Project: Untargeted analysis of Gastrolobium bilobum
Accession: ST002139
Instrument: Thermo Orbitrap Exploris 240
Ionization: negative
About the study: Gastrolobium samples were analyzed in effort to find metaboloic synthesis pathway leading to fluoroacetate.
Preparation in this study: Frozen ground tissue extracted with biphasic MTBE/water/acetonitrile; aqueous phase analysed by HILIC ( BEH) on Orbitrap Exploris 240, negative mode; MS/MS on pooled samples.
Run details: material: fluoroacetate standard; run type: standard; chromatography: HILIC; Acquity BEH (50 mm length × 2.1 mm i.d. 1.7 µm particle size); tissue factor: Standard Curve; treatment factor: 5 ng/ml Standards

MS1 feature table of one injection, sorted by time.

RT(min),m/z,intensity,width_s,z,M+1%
0.78,329.8106,2.5e4,5,-,-
0.78,129.9758,2.1e5,23,-,-
0.78,262.9078,2.8e4,2,-,-
0.78,265.9121,3.5e4,14,-,-
0.79,117.9287,7.8e4,11,-,-
0.79,291.8571,3.0e4,3,-,-
0.79,174.9263,2.3e4,2,-,-
0.79,332.8954,2.7e4,4,-,-
0.79,250.0480,2.4e4,2,-,-
0.79,101.9414,2.3e4,2,-,-
0.79,170.8332,2.8e4,1,-,-
0.80,316.7392,2.6e4,4,-,-
0.80,150.8896,2.3e4,1,-,-
0.80,112.0152,3.1e4,5,-,-
0.80,217.1195,2.5e4,6,-,-
0.81,170.9443,3.0e4,11,-,-
0.81,196.9471,2.5e4,4,-,-
0.81,121.0394,2.7e4,3,-,-
0.81,187.0976,2.3e4,3,-,-
0.81,134.0346,2.6e4,2,-,-
0.81,177.9132,2.3e4,3,-,-
0.81,300.9202,3.1e4,6,-,-
0.82,265.9506,3.3e4,13,-,-
0.82,94.9250,2.9e4,16,-,-
0.82,100.9260,2.8e4,2,-,-
0.82,294.8309,2.3e4,2,-,-
0.82,213.7839,3.5e4,4,-,-
0.82,335.8913,2.4e4,4,-,-
0.82,396.1465,3.2e4,1,-,-
0.82,305.2158,2.5e4,8,-,-
0.82,227.9066,2.4e4,4,-,-
0.82,122.0235,2.9e4,2,-,-
0.83,178.8153,4.6e4,3,-,-
0.83,349.9118,2.4e4,4,-,-
0.83,180.8421,4.2e4,4,-,-
0.83,315.8333,3.4e4,4,-,-
0.83,316.9480,2.3e4,1,-,-
0.83,129.9364,7.1e4,11,-,-
0.83,165.8944,3.0e4,4,-,-
0.83,118.9307,2.8e4,5,-,-
0.83,180.8129,2.8e4,4,-,-
0.83,262.9076,2.7e4,7,-,-
0.84,316.9206,2.9e4,16,-,-
0.84,78.9189,2.7e4,4,-,-
0.84,100.9292,2.6e4,1,-,-
0.84,238.8932,3.1e4,1,-,-
0.84,176.8173,3.0e4,4,-,-
0.84,332.9221,2.8e4,3,-,-
0.84,112.9993,2.7e4,4,-,-
0.85,186.9341,2.4e4,2,-,-
0.85,80.9169,2.6e4,4,-,-
0.85,305.0126,3.8e4,4,-,-
0.85,100.9289,3.3e4,2,-,-
0.86,226.9964,6.4e4,6,-,-
0.86,218.9634,2.8e4,6,-,-
0.86,178.8441,4.9e4,4,-,-
0.86,304.0860,3.3e4,13,-,-
0.86,68.9958,5.8e4,7,-,-
0.86,237.9500,3.7e4,8,-,-
0.86,468.1671,2.5e4,3,-,-
0.86,134.0347,3.6e4,4,-,-
0.87,173.0456,2.9e4,3,-,-
0.87,129.0194,2.4e4,2,-,-
0.87,209.0854,3.0e4,5,-,-
0.87,286.9120,4.4e4,9,-,-
0.87,332.8835,2.7e4,15,-,-
0.87,233.9361,4.2e4,7,-,-
0.87,112.9993,2.3e4,1,-,-
0.88,68.0142,5.5e4,1,-,-
0.88,199.8509,2.5e4,7,-,-
0.88,68.0016,1.1e5,2,-,-
0.88,82.0285,3.5e4,3,-,-
0.88,121.0394,2.6e4,7,-,-
0.88,184.9843,3.2e4,24,-,-
0.88,379.1565,2.4e4,3,-,-
0.88,254.0154,9.6e4,6,-,-
0.88,381.1741,3.5e4,12,-,-
0.88,96.0203,3.4e4,3,-,-
0.88,170.8333,2.8e4,2,-,-
0.89,199.8051,2.4e4,2,-,-
0.89,100.9293,2.7e4,2,-,-
0.89,112.0153,3.1e4,2,-,-
0.89,203.0737,3.1e4,5,-,-
0.89,213.9371,3.0e4,3,-,-
0.89,298.1566,2.9e4,3,-,-
0.89,234.0345,2.5e4,5,-,-
0.89,227.0556,4.3e4,7,-,-
0.89,440.1357,3.3e4,19,-,-
0.89,281.9247,2.4e4,1,-,-
0.90,367.9064,2.9e4,7,-,-
0.90,271.8959,2.5e4,1,-,-
0.90,118.0159,3.8e4,2,-,-
0.90,79.0176,3.7e4,2,-,-
0.90,93.0206,1.4e5,1,-,-
0.90,161.0456,3.6e4,3,-,-
0.90,304.0859,2.8e4,6,-,-
0.90,217.1194,2.6e4,3,-,-
0.90,204.9318,2.5e4,5,-,-
0.91,278.0006,2.4e4,6,-,-
0.91,206.9217,2.8e4,7,-,-
0.91,135.9711,2.6e4,2,-,-
0.91,229.9524,6.9e4,6,-,-
0.91,280.8984,2.4e4,3,-,-
0.91,172.9858,3.5e4,5,-,-
0.92,189.9498,4.1e4,6,-,-
0.93,289.9019,2.9e4,4,-,-
0.93,83.9310,2.8e4,6,-,-
0.93,243.9680,1.7e5,5,-,-
0.93,96.0203,4.2e4,2,-,-
0.93,297.8229,2.5e4,5,-,-
0.93,332.8954,2.5e4,9,-,-
0.93,171.9469,1.6e5,8,-,-
0.93,174.0020,1.2e5,6,-,-
0.93,144.9598,4.9e4,4,-,-
0.93,172.9469,2.5e4,2,-,-
0.93,157.0118,9.7e4,6,-,-
0.93,305.8762,3.0e4,10,-,-
0.93,316.9205,2.5e4,4,-,-
0.93,305.2158,2.4e4,2,-,-
0.93,282.9407,2.3e4,3,-,-
0.94,189.9760,3.4e4,2,-,-
0.94,468.1668,2.6e4,8,-,-
0.94,356.1603,7.6e4,36,-,-
0.94,224.9993,2.9e4,3,-,-
0.94,118.9307,2.5e4,6,-,-
0.94,242.1763,2.4e4,7,-,-
0.95,63.9926,3.0e4,3,-,-
0.95,281.9246,2.7e4,3,-,-
0.96,227.0593,5.3e4,6,-,-
0.96,262.9760,3.4e4,6,-,-
0.96,146.9830,3.4e4,2,-,-
0.96,187.0977,2.9e4,2,-,-
0.96,316.9479,2.5e4,8,-,-
0.96,332.9219,2.7e4,7,-,-
0.96,213.9371,2.6e4,2,-,-
0.96,316.7391,2.5e4,1,-,-
0.96,145.0393,2.4e4,3,-,-
0.97,219.8723,3.0e4,9,-,-
0.97,121.0156,3.6e4,1,-,-
0.97,100.9292,3.0e4,4,-,-
0.97,259.8165,2.3e4,1,-,-
0.98,245.8750,7.0e4,27,-,-
0.98,353.1637,2.5e4,2,-,-
0.98,192.9114,2.5e4,4,-,-
0.98,68.9958,6.1e4,9,-,-
0.98,174.8872,3.0e4,2,-,-
0.98,112.9993,2.7e4,1,-,-
0.99,201.9969,1.9e5,4,-,-
0.99,220.8985,2.5e4,4,-,-
0.99,328.8103,8.8e4,32,1,33
0.99,217.9445,6.2e4,1,-,-
0.99,449.1503,4.2e4,4,-,-
0.99,227.0537,4.1e4,2,-,-
0.99,217.9709,3.2e4,4,-,-
0.99,318.1153,2.6e4,3,-,-
0.99,309.0801,3.8e4,4,-,-
0.99,66.0098,8.7e4,2,-,-
0.99,82.0285,3.0e4,2,-,-
1.00,132.9918,6.1e4,3,-,-
1.00,185.0067,4.6e4,3,-,-
1.00,186.9342,2.3e4,2,-,-
1.00,257.9473,3.6e4,4,-,-
1.00,174.9780,3.1e4,5,-,-
1.00,294.8313,2.8e4,2,-,-
1.00,203.0748,2.4e4,10,-,-
1.00,384.1919,8.1e4,40,-,-
1.00,206.9887,3.0e4,4,-,-
1.01,334.1020,1.9e5,5,-,-
1.01,307.0830,1.1e5,4,-,-
1.01,273.8829,2.6e4,9,-,-
1.01,122.0233,2.5e4,2,-,-
1.01,118.0159,2.5e4,6,-,-
1.01,339.2000,5.9e4,6,-,-
1.01,199.8507,2.3e4,2,-,-
1.01,326.1877,5.5e4,4,-,-
1.01,82.9719,3.8e4,3,-,-
1.01,97.9650,2.6e4,7,-,-
1.01,114.9899,2.5e4,2,-,-
1.02,118.9926,1.2e5,9,-,-
1.02,96.0203,3.1e4,8,-,-
1.02,335.8913,2.4e4,1,-,-
1.02,280.8985,2.4e4,3,-,-
1.02,385.0995,5.0e4,3,-,-
1.02,227.0550,5.0e4,3,-,-
1.02,156.0182,2.9e4,3,-,-
1.02,289.9018,2.5e4,2,-,-
1.02,349.9129,2.4e4,2,-,-
1.02,325.1843,2.4e5,5,-,-
1.02,296.9815,3.0e4,1,-,-
1.02,242.1762,2.9e4,9,-,-
1.03,396.1464,3.3e4,7,-,-
1.03,297.1530,1.7e5,5,-,-
1.03,379.1564,3.1e4,5,-,-
1.03,234.0343,2.6e4,1,-,-
1.03,140.9861,2.4e4,1,-,-
1.03,121.0394,2.7e4,4,-,-
1.03,144.9599,2.5e4,2,-,-
1.04,238.9316,2.8e4,3,-,-
1.04,196.9470,3.3e4,4,-,-
1.04,118.9307,2.9e4,6,-,-
1.04,298.1565,2.7e4,7,-,-
1.04,195.8110,3.1e4,5,-,-
1.04,293.1761,7.4e4,20,-,-
1.04,233.9361,4.8e4,19,-,-
1.04,223.9084,2.9e4,5,-,-
1.05,305.2157,4.6e4,5,-,-
1.05,187.0976,3.1e4,7,-,-
1.05,192.8406,2.9e4,7,-,-
1.05,229.0013,2.9e4,2,-,-
1.05,213.9372,2.9e4,8,-,-
1.05,317.8307,2.7e4,1,-,-
1.05,145.0506,2.6e4,6,-,-
1.05,333.9386,2.6e4,1,-,-
1.05,262.9760,3.2e4,3,-,-
1.05,175.9418,2.4e4,1,-,-
1.06,390.8701,4.2e4,29,-,-
1.06,144.9160,2.4e4,2,-,-
1.06,120.0316,1.7e5,6,-,-
1.06,277.1842,6.5e4,4,-,-
1.06,291.2000,4.9e4,4,-,-
1.06,165.0190,3.5e4,3,-,-
1.06,172.9580,3.2e4,2,-,-
1.06,349.9126,2.9e4,1,-,-
1.06,177.0922,3.0e4,1,-,-
1.06,129.0193,2.8e4,7,-,-
1.06,246.9274,2.6e4,5,-,-
1.06,140.9861,2.5e4,1,-,-
1.07,216.8805,3.3e4,3,-,-
1.07,305.8761,2.5e4,4,-,-
1.07,316.9208,3.8e4,1,-,-
1.07,296.9816,3.1e4,2,-,-
1.07,160.0377,3.0e4,5,-,-
1.07,316.9480,2.9e4,6,-,-
1.07,300.9203,2.6e4,4,-,-
1.07,236.8304,2.5e4,2,-,-
1.07,103.0037,6.5e4,7,-,-
1.07,118.0159,3.8e4,1,-,-
1.07,203.9366,3.0e4,1,-,-
1.08,68.0142,5.1e4,6,-,-
1.08,228.9867,2.9e4,5,-,-
1.08,209.0853,2.6e4,4,-,-
1.08,97.9650,2.4e4,3,-,-
1.08,163.9857,2.3e4,1,-,-
1.09,80.0016,4.3e4,3,-,-
1.09,315.8334,3.0e4,15,-,-
1.09,198.8507,2.9e4,11,-,-
1.09,147.9630,3.1e4,1,-,-
1.09,297.8230,3.0e4,10,-,-
1.09,134.0347,2.6e4,3,-,-
1.09,195.8109,2.7e4,4,-,-
1.09,145.0394,2.4e4,1,-,-
1.10,269.1313,3.7e4,5,-,-
1.10,202.9290,3.6e4,10,-,-
1.10,147.0187,3.3e4,4,-,-
1.10,115.0036,2.9e4,5,-,-
1.10,187.9813,3.7e4,4,-,-
1.10,162.9137,3.2e4,11,-,-
1.10,213.0154,2.9e4,3,-,-
1.10,262.9760,4.0e4,3,-,-
1.10,122.0234,2.8e4,1,-,-
1.10,238.9318,2.8e4,1,-,-
1.10,229.0013,2.7e4,1,-,-
1.10,275.9060,2.6e4,1,-,-
1.11,289.8904,3.1e4,3,-,-
1.11,332.8836,2.6e4,2,-,-
1.11,138.0197,2.4e4,1,-,-
1.11,333.8991,3.8e4,2,-,-
1.11,203.0739,2.5e4,2,-,-
1.11,142.9818,2.5e4,8,-,-
1.11,317.8306,2.4e4,2,-,-
1.11,230.9012,3.1e4,1,-,-
1.11,163.9858,2.7e4,1,-,-
1.11,134.8976,2.5e4,1,-,-
1.12,218.8764,2.8e4,4,-,-
1.12,356.1725,2.7e4,3,-,-
1.12,299.8203,2.4e4,1,-,-
1.12,194.8557,6.9e4,10,-,-
1.12,259.8163,3.5e4,10,-,-
1.12,147.9630,2.4e4,2,-,-
1.12,130.9923,2.3e4,3,-,-
1.12,246.9273,2.3e4,2,-,-
1.12,257.8192,6.1e4,15,-,-
1.12,289.9020,2.9e4,6,-,-
1.13,281.9246,3.3e4,9,-,-
1.13,265.1480,2.4e4,2,-,-
1.13,315.9273,2.5e4,2,-,-
1.13,68.9958,5.2e4,2,-,-
1.13,247.9175,4.4e4,5,-,-
1.13,204.9319,3.9e4,5,-,-
1.13,265.9121,3.8e4,11,-,-
1.13,367.9061,2.5e4,2,-,-
1.14,332.8953,4.0e4,5,-,-
1.14,124.9840,2.0e5,7,-,-
1.14,135.0425,3.5e4,2,-,-
1.14,144.9918,2.9e4,8,-,-
1.14,223.9085,2.8e4,7,-,-
1.14,163.9857,2.7e4,1,-,-
1.14,316.7392,2.6e4,1,-,-
1.14,280.9085,2.6e4,2,-,-
1.14,134.0346,2.5e4,2,-,-
1.14,197.8522,5.0e4,9,-,-
1.14,101.9809,3.6e4,3,-,-
1.14,159.8869,2.8e4,6,-,-
1.14,173.0456,2.7e4,3,-,-
1.14,216.8806,4.8e4,6,-,-
1.14,119.9243,4.6e4,4,-,-
1.14,227.0612,3.2e4,1,-,-
1.15,304.0861,3.7e4,6,-,-
1.15,187.0976,2.5e4,2,-,-
1.15,175.9812,6.0e4,11,-,-
1.15,241.8989,3.3e4,4,-,-
1.15,305.8763,3.3e4,4,-,-
1.15,134.8914,2.6e4,1,-,-
1.15,275.9063,2.5e4,1,-,-
1.15,249.9222,6.4e4,6,-,-
1.15,265.9505,5.5e4,1,-,-
1.15,227.0583,4.4e4,1,-,-
1.15,238.8931,3.9e4,3,-,-
1.15,262.9761,2.8e4,3,-,-
1.16,162.9399,1.8e5,30,-,-
1.16,88.0040,7.5e4,6,-,-
1.16,231.9436,1.1e5,11,-,-
1.16,214.8800,1.0e5,7,-,-
1.16,148.9702,4.5e4,10,-,-
1.16,226.9092,3.2e4,6,-,-
1.16,221.8747,3.0e4,4,-,-
1.16,206.9217,2.8e4,3,-,-
1.16,326.1878,2.4e4,1,-,-
1.16,317.8306,2.4e4,1,-,-
1.16,245.8948,1.0e5,8,-,-
1.16,160.0377,4.0e4,1,-,-
1.16,184.0323,3.8e4,7,-,-
1.16,155.8741,3.4e4,9,-,-
1.16,207.9187,6.5e4,17,-,-
1.16,246.9273,3.3e4,3,-,-
1.16,316.9206,3.2e4,7,-,-
1.16,213.0155,2.9e4,4,-,-
1.16,186.9341,2.7e4,5,-,-
1.17,195.8552,4.0e4,6,-,-
1.17,187.8610,1.7e5,9,-,-
1.17,189.8578,1.0e5,6,-,-
1.17,196.8532,6.9e4,9,-,-
1.17,63.9926,4.2e4,6,-,-
1.17,202.9065,3.0e4,2,-,-
1.17,184.9843,3.1e4,13,-,-
1.17,112.9993,2.6e4,10,-,-
1.17,102.9378,2.6e4,2,-,-
1.18,147.9630,3.6e4,5,-,-
1.18,271.8960,2.7e4,3,-,-
1.18,317.1120,2.4e4,2,-,-
1.18,224.9088,3.8e4,4,-,-
1.18,144.9775,3.1e4,10,-,-
1.18,333.1320,2.6e4,1,-,-
1.18,312.1721,3.6e4,1,-,-
1.18,129.9364,8.1e4,5,-,-
1.18,199.8505,3.1e4,19,-,-
1.18,315.9275,2.4e4,2,-,-
1.19,227.0604,4.1e4,2,-,-
1.19,277.1843,2.8e4,4,-,-
1.19,118.0159,2.6e4,1,-,-
1.19,275.9061,2.5e4,1,-,-
1.19,145.0393,2.7e4,2,-,-
1.19,362.8754,6.0e4,13,-,-
1.19,333.9380,2.8e4,2,-,-
1.20,192.8406,3.1e4,7,-,-
1.20,230.9010,2.5e4,1,-,-
1.20,247.9600,8.1e4,29,-,-
1.20,281.9246,3.9e4,10,-,-
1.20,194.9243,2.8e4,4,-,-
1.20,259.8162,2.7e4,2,-,-
1.20,170.9443,2.6e4,2,-,-
1.20,219.9500,2.5e4,2,-,-
1.20,227.0547,4.6e4,3,-,-
1.20,96.0203,4.1e4,6,-,-
1.20,147.0186,3.2e4,7,-,-
1.20,381.1741,2.6e4,2,-,-
1.21,68.9958,7.3e4,5,-,-
1.21,144.9918,2.5e4,1,-,-
1.21,182.9842,4.6e4,2,-,-
1.22,140.9861,2.5e4,3,-,-
1.22,172.8679,2.5e4,5,-,-
1.22,328.8103,3.2e4,8,-,-
1.22,166.9938,2.7e4,1,-,-
1.22,83.9311,2.3e4,1,-,-
1.23,213.0154,2.5e4,1,-,-
1.23,210.9007,2.5e4,1,-,-
1.23,255.9272,4.0e4,3,-,-
1.23,255.8805,3.2e4,4,-,-
1.23,134.0347,2.5e4,8,-,-
1.23,160.0378,3.4e4,5,-,-
1.23,174.8286,2.3e4,3,-,-
1.23,315.8932,4.3e4,16,-,-
1.23,134.8976,2.7e4,3,-,-
1.23,219.9501,2.6e4,2,-,-
1.24,68.9958,7.0e4,2,-,-
1.24,316.8748,2.4e4,2,-,-
1.24,173.0042,2.8e4,2,-,-
1.24,257.8567,2.7e4,6,-,-
1.24,213.9372,2.7e4,6,-,-
1.24,227.0578,4.9e4,4,-,-
